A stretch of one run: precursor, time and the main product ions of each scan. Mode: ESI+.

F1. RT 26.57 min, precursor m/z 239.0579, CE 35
100.917 6
133.047 5
221.016 100

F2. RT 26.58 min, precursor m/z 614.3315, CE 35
243.156 47
330.189 58
376.146 37
394.365 74
465.320 64
476.439 42
482.048 48
485.233 100
497.171 34
503.784 36
548.621 39
596.572 93
597.652 37
605.217 47

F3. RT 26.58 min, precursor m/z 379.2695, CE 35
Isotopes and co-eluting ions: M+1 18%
112.109 6
129.122 14
234.220 4
305.318 100
334.291 3
335.305 5
361.244 29
362.312 9

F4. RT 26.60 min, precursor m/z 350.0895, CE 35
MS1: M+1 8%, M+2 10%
170.047 12
187.989 100

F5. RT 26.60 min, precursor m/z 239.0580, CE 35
101.036 5
132.970 5
221.010 100

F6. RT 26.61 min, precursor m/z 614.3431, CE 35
249.206 15
330.281 21
438.123 23
479.104 13
482.356 32
504.365 21
522.085 30
539.436 13
540.393 16
568.156 13
577.740 47
595.806 100
596.610 23
598.440 48

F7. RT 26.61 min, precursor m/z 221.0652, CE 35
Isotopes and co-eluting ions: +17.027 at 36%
83.006 7
116.937 7
175.089 3
193.009 4
202.999 100
204.073 6

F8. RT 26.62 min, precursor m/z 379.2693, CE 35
112.087 5
115.108 3
129.167 14
234.255 4
247.954 4
305.220 100
333.130 4
334.100 4
335.319 7
361.272 39
362.333 9

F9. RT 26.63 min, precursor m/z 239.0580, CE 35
100.957 5
132.926 5
220.999 100

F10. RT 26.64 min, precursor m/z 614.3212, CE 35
330.290 68
430.226 72
450.076 58
451.753 49
452.355 56
466.457 60
480.415 71
485.425 71
514.097 76
515.601 44
590.585 87
591.576 100
596.458 53
597.321 56

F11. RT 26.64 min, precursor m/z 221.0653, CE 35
83.004 10
116.919 9
193.105 3
202.995 100

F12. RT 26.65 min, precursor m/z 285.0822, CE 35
153.024 100
222.954 4
267.176 4

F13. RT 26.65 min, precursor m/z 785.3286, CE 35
231.126 19
363.268 34
389.239 23
467.354 24
485.258 32
521.190 77
527.349 100
563.352 15
599.410 17
617.199 15
627.264 13
653.086 60
749.650 11
767.394 10

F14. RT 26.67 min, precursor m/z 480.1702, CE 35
169.044 42
193.177 9
235.049 24
247.112 13
258.773 11
264.997 56
283.191 11
301.137 12
312.217 10
330.073 12
330.903 27
348.006 13
435.354 10
462.123 100

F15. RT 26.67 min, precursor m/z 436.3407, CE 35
148.998 4
260.910 4
274.160 4
307.212 3
390.999 100
418.176 13

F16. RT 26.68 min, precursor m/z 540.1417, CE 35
233.023 3
308.207 12
318.095 3
336.154 35
393.284 4
411.139 100
465.140 14
522.231 9

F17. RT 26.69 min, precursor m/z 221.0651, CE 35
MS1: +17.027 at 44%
71.052 3
82.984 8
101.055 3
116.906 8
175.154 4
177.091 4
193.182 4
202.982 100

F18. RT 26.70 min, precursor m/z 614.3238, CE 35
369.320 33
424.254 35
427.248 32
452.067 42
458.052 26
482.383 29
498.300 34
512.375 29
531.856 26
549.312 26
570.270 33
577.721 36
596.038 100
604.554 31

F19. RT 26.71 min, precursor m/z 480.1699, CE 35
169.057 29
193.122 14
211.054 10
235.032 26
247.097 13
265.076 45
283.054 13
295.015 8
300.990 22
312.063 7
318.126 7
330.660 22
435.234 7
462.031 100

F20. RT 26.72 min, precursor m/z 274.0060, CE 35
142.044 54
158.043 14
169.992 16
187.993 100
228.032 30
230.169 29
232.069 42
232.903 45
237.763 25
245.782 17
251.028 19
255.220 33
256.100 90
264.971 27

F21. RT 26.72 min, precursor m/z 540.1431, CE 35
232.971 4
308.175 11
336.166 34
393.188 4
410.486 6
411.209 100
465.193 14
522.137 12

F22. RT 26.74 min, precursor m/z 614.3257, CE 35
203.959 54
259.124 57
337.155 46
380.419 37
452.228 43
473.035 57
482.302 65
502.246 56
545.052 39
547.806 39
570.540 73
581.892 49
596.431 100
597.330 30

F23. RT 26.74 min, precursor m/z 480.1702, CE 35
150.951 7
168.929 30
193.006 6
235.054 14
247.022 6
265.000 43
282.935 11
295.002 9
300.916 21
330.127 8
330.855 16
348.204 6
435.232 9
462.104 100

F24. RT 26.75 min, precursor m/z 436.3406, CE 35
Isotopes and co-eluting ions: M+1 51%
148.998 6
274.216 4
288.986 5
390.999 100
418.191 17
419.257 7

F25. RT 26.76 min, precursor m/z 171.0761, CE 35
72.052 18
89.072 100
109.063 13
112.950 4
125.067 11
126.992 6
129.943 92
134.825 4
138.952 5
143.077 28
153.037 82
153.987 19
164.118 3

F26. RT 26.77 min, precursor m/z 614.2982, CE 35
377.215 19
451.802 23
458.557 15
468.496 15
471.377 31
483.265 14
484.207 25
493.675 27
551.383 14
568.027 37
570.407 18
578.188 21
583.902 36
596.157 100

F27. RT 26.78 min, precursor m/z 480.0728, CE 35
151.070 9
168.980 33
193.022 16
211.031 6
235.030 13
247.082 14
258.972 6
265.041 41
283.036 5
300.954 18
330.833 24
348.071 8
435.171 16
462.039 100

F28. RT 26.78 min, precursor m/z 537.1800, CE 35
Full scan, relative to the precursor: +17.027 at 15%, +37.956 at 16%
357.073 32
375.024 66
408.051 24
409.069 14
463.000 33
464.543 15
476.218 20
477.450 15
493.284 48
501.232 22
504.985 17
518.984 100
527.307 13
528.893 21

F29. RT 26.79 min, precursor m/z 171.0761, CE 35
72.076 13
89.012 68
97.107 3
109.139 15
123.095 4
125.099 14
126.894 6
129.862 100
140.966 3
142.072 3
143.036 23
150.198 3
152.985 62
154.103 7

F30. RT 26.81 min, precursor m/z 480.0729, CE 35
150.882 6
168.903 27
193.028 7
235.070 14
247.116 8
265.019 27
283.029 13
300.816 17
312.209 6
318.282 6
330.192 6
330.841 14
435.379 23
462.089 100

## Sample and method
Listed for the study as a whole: Petroselinum crispum, blank sample
Instrument: LTQ-FT (Thermo Fisher Scientific)
Sample: treatment: cultivation shelf grown; cultivar: Paramount; tissue: root; organism: Petroselinum crispum
Data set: LC-MS analysis of parsley
